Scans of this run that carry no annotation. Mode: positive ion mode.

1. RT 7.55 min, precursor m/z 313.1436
149.023: 100
91.054: 93
252.946: 21
205.080: 16

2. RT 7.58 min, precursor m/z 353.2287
353.230: 100
353.359: 14
353.313: 10
353.287: 3

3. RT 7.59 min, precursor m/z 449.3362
449.337: 100
59.063: 56
419.307: 36

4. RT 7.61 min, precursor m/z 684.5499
649.520: 100
667.522: 70
339.289: 66
649.490: 43
355.071: 34
311.234: 24
684.540: 24
429.088: 24
667.579: 12
281.061: 4
91.055: 2

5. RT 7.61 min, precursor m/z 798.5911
391.285: 100
149.022: 22
184.072: 18
391.307: 13
167.033: 13
390.035: 10
408.303: 8
279.151: 3

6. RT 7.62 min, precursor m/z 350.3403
350.341: 100
112.078: 18
297.194: 11
86.096: 5

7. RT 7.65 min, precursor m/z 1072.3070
1072.302: 100
371.101: 41
355.070: 36
445.119: 31
1037.267: 30
429.088: 28
503.107: 15
341.018: 10
281.051: 9
519.138: 6
577.125: 4
297.082: 3
1021.233: 3
299.061: 3
415.036: 3
266.998: 2
359.028: 2
221.084: 2

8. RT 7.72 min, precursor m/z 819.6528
819.650: 100
760.617: 21
612.610: 9
626.576: 4
760.592: 4
790.079: 4
790.119: 4
429.247: 3
184.071: 2
636.623: 2
603.427: 2
760.648: 1
750.578: 1
677.452: 1

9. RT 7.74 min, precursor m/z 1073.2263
355.070: 100
1038.272: 98
371.101: 96
429.089: 59
445.120: 59
356.071: 55
372.102: 55
446.122: 49
430.090: 41
503.107: 27
341.017: 24
281.050: 24
504.106: 23
519.142: 11
342.019: 10
520.140: 10
282.052: 9
578.123: 9

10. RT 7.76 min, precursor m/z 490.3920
100.112: 100
371.238: 64
227.172: 27
83.091: 25
100.125: 21
222.894: 18
222.787: 14
249.949: 5

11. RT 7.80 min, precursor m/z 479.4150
88.113: 100
89.117: 28
358.970: 2

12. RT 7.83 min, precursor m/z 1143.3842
1143.383: 100
1108.283: 14
1108.336: 12
88.113: 11
367.117: 11
836.679: 10
293.106: 6
833.650: 6
1126.307: 6
1126.322: 6
834.182: 3
368.120: 3
442.146: 2
652.602: 2
1108.261: 2
371.103: 2
833.159: 2
751.539: 2

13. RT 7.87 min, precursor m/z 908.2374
908.239: 100
371.101: 31
355.070: 27
445.120: 21
429.089: 15
341.018: 8
281.051: 7
519.141: 4
297.082: 3
223.063: 3
503.109: 3
266.999: 3
299.061: 2
359.029: 2
521.119: 1
415.036: 1
285.009: 1
447.099: 1

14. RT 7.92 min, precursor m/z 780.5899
780.600: 100
745.612: 24
361.280: 19
491.356: 15
371.105: 13
639.571: 10
639.607: 9
184.072: 8
420.341: 8
370.018: 7
361.262: 5
597.464: 5
420.301: 4
373.092: 4
373.119: 4
420.321: 2
484.269: 2
91.056: 1

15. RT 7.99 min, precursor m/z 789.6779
789.681: 100
184.074: 30
617.512: 14
195.060: 3
185.075: 3
195.036: 2
459.235: 1
339.283: 1
195.029: 1

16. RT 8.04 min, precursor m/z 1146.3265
1146.318: 100
371.100: 39
1111.285: 38
355.069: 34
429.087: 34
445.119: 33
503.106: 15
341.017: 10
281.050: 10
519.136: 8
577.124: 4
1095.251: 4
299.061: 3
221.084: 3
297.081: 3
415.035: 3
266.998: 3
359.026: 3

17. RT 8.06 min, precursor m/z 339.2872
339.286: 100
158.996: 50
98.978: 24
219.050: 18
219.018: 14
278.910: 12
57.035: 6
69.070: 2

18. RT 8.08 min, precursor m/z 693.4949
693.491: 100
633.478: 45
377.231: 21
633.456: 16
321.209: 11
321.222: 5
295.189: 5
339.212: 3
495.273: 2

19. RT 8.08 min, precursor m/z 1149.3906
1114.288: 100
371.102: 49
355.070: 47
372.103: 36
356.071: 33
429.089: 33
430.090: 32
445.121: 29
373.100: 29
446.121: 28
357.069: 28
431.088: 27
447.119: 25
281.051: 13
432.087: 13
448.119: 12
504.109: 12
505.105: 12

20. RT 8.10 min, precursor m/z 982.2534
982.257: 100
371.100: 23
355.071: 19
445.121: 19
429.089: 11
341.018: 4
281.052: 3
297.087: 3
503.106: 3
519.138: 2
267.001: 2
415.037: 1
285.015: 1
519.157: 1
223.061: 1
359.042: 1
299.060: 1
577.119: 1

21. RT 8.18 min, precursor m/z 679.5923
679.593: 100
59.064: 20
577.323: 16
401.198: 11
381.297: 8
379.285: 6
432.244: 5
662.459: 4
355.278: 3
380.309: 2

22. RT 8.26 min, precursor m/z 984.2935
371.101: 100
355.070: 81
373.100: 56
445.120: 52
372.102: 48
447.119: 46
357.068: 41
356.070: 39
429.088: 37
446.120: 33
431.087: 29
430.089: 21
281.052: 19
341.018: 19
521.137: 13
299.067: 10
297.082: 10
519.138: 10

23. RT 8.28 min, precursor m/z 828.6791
828.681: 100
810.687: 83
184.072: 25
630.615: 25
618.626: 24
648.631: 18
264.271: 4
264.261: 3

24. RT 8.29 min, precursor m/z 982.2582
982.253: 100
371.101: 26
355.070: 20
445.118: 18
429.088: 12
341.017: 5
281.051: 5
519.138: 4
297.082: 3
503.106: 2
299.062: 2
223.063: 1
266.999: 1
359.028: 1
415.037: 1
595.134: 1
593.153: 1
521.117: 1

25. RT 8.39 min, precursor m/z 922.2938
922.287: 100
371.100: 44
355.066: 34
445.118: 26
281.048: 11
341.018: 6
429.093: 5
266.991: 4
297.087: 3
239.093: 2
503.098: 1
379.131: 1

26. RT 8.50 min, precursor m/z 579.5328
579.534: 100
519.073: 5
543.230: 4
239.249: 2
477.100: 1
175.126: 1

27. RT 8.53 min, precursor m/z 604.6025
264.268: 100
586.592: 19
236.237: 3

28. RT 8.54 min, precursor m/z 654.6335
654.631: 100
637.414: 26
636.624: 21
487.373: 6
325.226: 2

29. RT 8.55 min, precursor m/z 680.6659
663.454: 100
607.392: 37
495.267: 24
551.325: 24
680.660: 11
383.316: 6
575.495: 6
381.297: 4
407.321: 4
663.548: 3
439.198: 3
547.482: 3
409.330: 2

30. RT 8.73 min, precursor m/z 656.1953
439.381: 100
411.349: 21
533.890: 16
371.097: 13
355.069: 9
467.440: 9
595.975: 8
223.063: 8
429.090: 7
591.389: 6
495.452: 5
383.323: 5
309.051: 4
656.192: 4
266.991: 4
225.040: 4
495.432: 4
325.038: 3

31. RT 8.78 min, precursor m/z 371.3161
268.976: 100
166.952: 38
164.954: 16
184.964: 11
194.956: 8
59.067: 3

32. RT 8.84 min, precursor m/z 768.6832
768.676: 100
467.374: 14
495.403: 12
579.530: 8
88.112: 7
467.391: 3
184.078: 1
155.102: 1
579.554: 1
627.538: 1
89.110: 1

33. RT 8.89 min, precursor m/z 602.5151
602.510: 100
88.113: 81
500.329: 14
427.287: 13
195.119: 6

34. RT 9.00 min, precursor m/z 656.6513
656.649: 100
439.377: 12
639.440: 5
309.051: 4
591.373: 4
495.442: 3
327.059: 3
579.355: 2
608.617: 2
383.312: 2
467.415: 2
411.338: 2
591.393: 2
411.350: 2
621.427: 2
281.010: 1
621.575: 1
297.014: 1

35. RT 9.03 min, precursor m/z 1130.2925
1130.295: 100
371.101: 16
355.070: 11
445.120: 11
429.088: 7
341.017: 3
281.051: 2
519.139: 2
503.107: 2
266.999: 1
297.083: 1
359.027: 1
299.061: 1
415.037: 1
223.063: 1

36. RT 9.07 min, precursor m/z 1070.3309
1070.328: 100
371.099: 21
355.067: 14
445.119: 14
429.086: 9
341.016: 5
519.143: 3
281.050: 3
503.109: 3
519.129: 2
297.080: 2
266.995: 2
359.033: 1
1040.132: 1
663.456: 1
1010.259: 1
221.085: 1
429.113: 1

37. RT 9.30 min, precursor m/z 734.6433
734.637: 100
369.354: 47
716.625: 17
327.083: 16
551.500: 9
699.414: 7
669.344: 7
88.111: 4
184.071: 3

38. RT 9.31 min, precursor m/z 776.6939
776.690: 100
88.112: 24
355.068: 3
429.097: 3
503.115: 2
87.886: 2
341.020: 1
445.104: 1
445.128: 1

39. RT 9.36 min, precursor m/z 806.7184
575.497: 100
806.721: 97
746.523: 54
184.075: 51
413.251: 31
495.442: 25
88.114: 25
415.277: 23
414.283: 23
743.890: 21
577.512: 18

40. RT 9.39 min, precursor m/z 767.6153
767.615: 100
355.070: 30
371.101: 21
281.053: 12
429.091: 10
445.119: 8
223.064: 7
341.018: 7
266.999: 5
297.081: 5
765.166: 4
299.061: 4
285.007: 3
503.110: 2
356.069: 2
519.135: 2
446.121: 2
359.029: 2

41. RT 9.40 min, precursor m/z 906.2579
906.259: 100
429.089: 22
355.069: 16
341.017: 5
281.050: 5
221.083: 4
503.107: 2
295.102: 2
415.037: 2
889.227: 1
299.061: 1
489.053: 1
359.028: 1
651.146: 1
400.985: 1
577.125: 1
369.121: 1
266.998: 1

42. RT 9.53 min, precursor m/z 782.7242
782.727: 100
551.501: 31
184.073: 25
88.112: 22
747.617: 8
765.637: 5
523.449: 3
523.470: 3
724.665: 2
297.174: 2
551.532: 2
495.337: 2
257.048: 1
599.507: 1

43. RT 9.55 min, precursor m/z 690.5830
690.586: 100
673.547: 27
413.304: 12
481.371: 7
191.108: 4
81.070: 3
630.275: 3
613.546: 3
227.175: 2
191.182: 2
673.501: 2
151.071: 2
315.193: 2
189.128: 2
177.101: 2
393.321: 2
201.130: 2
189.087: 1

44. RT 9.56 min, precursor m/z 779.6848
744.625: 100
762.632: 22
491.341: 9
221.046: 8
474.337: 8
726.617: 8
473.329: 8
732.599: 7
237.045: 6
508.338: 6
492.336: 5
490.325: 5
59.063: 4
222.049: 4
474.317: 4
491.370: 4
762.661: 3
743.624: 3

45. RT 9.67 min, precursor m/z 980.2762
980.276: 100
429.088: 16
503.107: 13
355.070: 10
281.051: 8
341.017: 4
221.084: 4
415.036: 3
963.253: 3
299.062: 2
295.103: 2
369.121: 1
977.124: 1
359.028: 1
207.032: 1
963.723: 1
489.054: 1
725.163: 1

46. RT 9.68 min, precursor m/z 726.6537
726.662: 100
453.392: 37
509.447: 36
537.489: 30
467.407: 27
495.442: 18
551.487: 16
691.641: 16
481.426: 15
439.369: 10
467.458: 7
439.386: 5
685.429: 4
335.120: 3
666.355: 2

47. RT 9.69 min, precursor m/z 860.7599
549.486: 100
575.501: 42
601.522: 33
603.539: 17
589.467: 13
88.112: 12
573.468: 10
573.496: 8
843.725: 7
545.438: 5
843.678: 5
842.654: 5
800.573: 5
765.474: 5
603.519: 5
587.463: 4
311.256: 4
88.116: 4

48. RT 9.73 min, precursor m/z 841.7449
355.070: 100
371.101: 88
429.089: 44
281.049: 44
445.121: 40
341.017: 31
223.062: 24
356.067: 23
297.085: 21
602.529: 15
267.001: 14
359.028: 13
446.114: 13
504.111: 13
372.096: 11
503.100: 10
520.444: 10
824.667: 9

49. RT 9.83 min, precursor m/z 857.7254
857.728: 100
762.515: 14
792.553: 10
822.599: 8
797.456: 8
774.569: 6
791.554: 6
810.550: 5
774.536: 5
772.628: 4
601.527: 4
792.532: 4
772.658: 4
547.485: 3
59.061: 3
741.583: 2
577.489: 2
840.617: 2

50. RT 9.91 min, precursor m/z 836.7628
836.767: 100
551.513: 29
88.117: 10
549.473: 9
568.438: 7
167.071: 5
577.508: 5
577.528: 5
523.469: 4
819.629: 3
819.717: 3

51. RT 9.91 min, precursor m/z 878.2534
355.072: 100
878.261: 94
371.098: 57
281.051: 48
445.113: 40
429.080: 35
102.128: 32
341.014: 32
266.998: 21
503.120: 17
297.075: 17
371.118: 10
223.063: 8
341.040: 7
299.067: 7
355.104: 5
429.108: 4
73.051: 4

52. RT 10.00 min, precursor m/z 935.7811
935.772: 100
850.690: 44
850.732: 9
849.709: 5
875.720: 4
59.062: 4
875.664: 3
899.654: 2
858.718: 2
694.351: 2
891.667: 2
875.570: 2
918.763: 2
627.521: 2
875.679: 2
528.305: 2
877.728: 1
932.640: 1

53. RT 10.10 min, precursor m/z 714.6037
369.349: 100
367.325: 42
385.351: 36
714.597: 24
189.170: 8
369.379: 5
242.033: 2

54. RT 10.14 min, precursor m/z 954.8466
355.069: 100
371.101: 97
372.101: 66
356.070: 58
357.068: 55
373.100: 53
429.085: 52
445.121: 42
281.052: 37
430.088: 32
341.018: 29
446.120: 29
447.118: 29
431.089: 25
343.014: 19
297.081: 18
282.051: 18
374.095: 17

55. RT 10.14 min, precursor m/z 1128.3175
1128.315: 100
429.089: 14
355.071: 13
503.107: 5
1111.291: 4
281.052: 4
221.085: 3
341.019: 2
295.102: 2
577.126: 2
369.122: 1
415.037: 1
299.061: 1
651.141: 1
489.055: 1
359.029: 1

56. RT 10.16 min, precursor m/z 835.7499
835.751: 100
825.680: 21
825.711: 8
59.063: 4
715.448: 1

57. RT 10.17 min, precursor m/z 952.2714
952.270: 100
355.069: 66
371.100: 58
429.085: 31
445.120: 24
281.052: 18
341.020: 18
503.109: 16
519.138: 10
297.085: 8
267.001: 7
359.026: 7
415.046: 6
669.487: 4
223.070: 4
221.089: 3
593.163: 2
147.062: 2

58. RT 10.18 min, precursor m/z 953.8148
371.099: 100
355.071: 91
356.074: 46
429.086: 41
445.119: 38
372.101: 37
281.051: 31
341.017: 25
373.099: 24
447.112: 19
357.069: 18
446.122: 16
297.081: 16
430.088: 13
223.063: 13
342.015: 12
282.053: 12
267.000: 12

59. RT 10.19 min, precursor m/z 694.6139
694.614: 100
579.536: 69
677.593: 40
457.366: 15
265.251: 10
153.090: 7
191.182: 7
137.131: 6
205.196: 6
177.163: 5
677.551: 5
527.464: 5
187.105: 5
247.239: 5
513.428: 5
469.860: 4
135.082: 3
177.096: 3

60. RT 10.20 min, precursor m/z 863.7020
863.710: 100
59.060: 2
59.069: 1

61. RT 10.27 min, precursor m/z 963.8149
963.810: 100
878.728: 58
919.676: 7
59.062: 4
903.730: 4
655.499: 4
928.795: 3
946.812: 2
291.232: 2
905.753: 2
878.799: 2
599.492: 2
877.713: 1
641.479: 1
575.490: 1

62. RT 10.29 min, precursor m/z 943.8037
88.113: 100
89.116: 12
663.435: 6
661.410: 5
940.812: 4
877.731: 4
601.524: 4

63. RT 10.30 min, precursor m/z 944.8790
88.113: 100
89.117: 22
102.127: 14
878.727: 7
603.525: 6
601.535: 5

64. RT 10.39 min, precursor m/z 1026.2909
1026.295: 100
355.070: 49
371.100: 49
445.121: 32
429.089: 28
341.016: 11
281.050: 10
297.082: 6
503.108: 5
223.065: 5
267.001: 4
519.137: 4
853.716: 3
359.029: 3
221.084: 3
503.090: 2
503.121: 2
879.723: 1

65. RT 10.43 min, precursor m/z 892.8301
892.825: 100
88.113: 15
857.712: 10
827.666: 7
845.692: 5
575.382: 3
323.100: 2
875.707: 2
593.385: 2
875.754: 2
889.960: 1
845.664: 1
591.365: 1
857.754: 1
815.622: 1
59.063: 1
339.095: 1
591.378: 1

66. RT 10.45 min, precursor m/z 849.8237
576.507: 100
575.503: 50
552.507: 46
550.492: 35
551.503: 27
578.522: 23
549.487: 21
604.537: 11
577.520: 11
603.534: 5
832.744: 4
548.473: 2

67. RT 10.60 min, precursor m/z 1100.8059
1100.810: 100
355.069: 24
371.099: 23
445.123: 16
341.020: 14
429.088: 10
1065.753: 7
372.100: 7
519.138: 7
281.052: 6
503.118: 6
356.076: 5
297.083: 5
1056.763: 4
221.084: 4
446.114: 4
1056.729: 3
881.749: 3

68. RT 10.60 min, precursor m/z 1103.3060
1103.313: 100
371.106: 20
355.066: 13
445.123: 12
372.109: 12
429.089: 12
357.073: 8
447.117: 8
341.020: 7
356.076: 7
281.048: 7
373.098: 4
342.018: 3
446.120: 3
430.081: 3
372.090: 3
355.083: 3
374.091: 2

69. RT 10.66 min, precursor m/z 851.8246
578.522: 100
577.519: 51
552.508: 50
551.503: 32
550.490: 6
606.555: 4
549.489: 4
580.537: 3
834.763: 3

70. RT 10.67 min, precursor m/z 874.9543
575.506: 100
601.521: 86
577.513: 56
857.740: 17
573.502: 16
857.779: 11
263.237: 8
855.721: 2
855.767: 2

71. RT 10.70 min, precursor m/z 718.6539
718.662: 100
370.354: 95
371.362: 89
369.350: 87
701.506: 84
369.369: 32
221.215: 25

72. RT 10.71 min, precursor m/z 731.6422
731.637: 100
59.062: 34
696.488: 11

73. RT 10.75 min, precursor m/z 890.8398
591.534: 100
603.532: 54
617.550: 14
577.517: 12
589.519: 9
605.547: 6
593.548: 5
873.786: 3

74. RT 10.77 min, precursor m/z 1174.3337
1174.329: 100
355.068: 47
371.104: 38
429.089: 27
445.119: 18
503.116: 12
281.054: 12
297.086: 6
445.145: 5
341.018: 5
359.043: 4
341.031: 4
267.000: 3
299.064: 3
369.343: 2
285.013: 2
250.970: 2
268.978: 1

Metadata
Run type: pooled QC
Project: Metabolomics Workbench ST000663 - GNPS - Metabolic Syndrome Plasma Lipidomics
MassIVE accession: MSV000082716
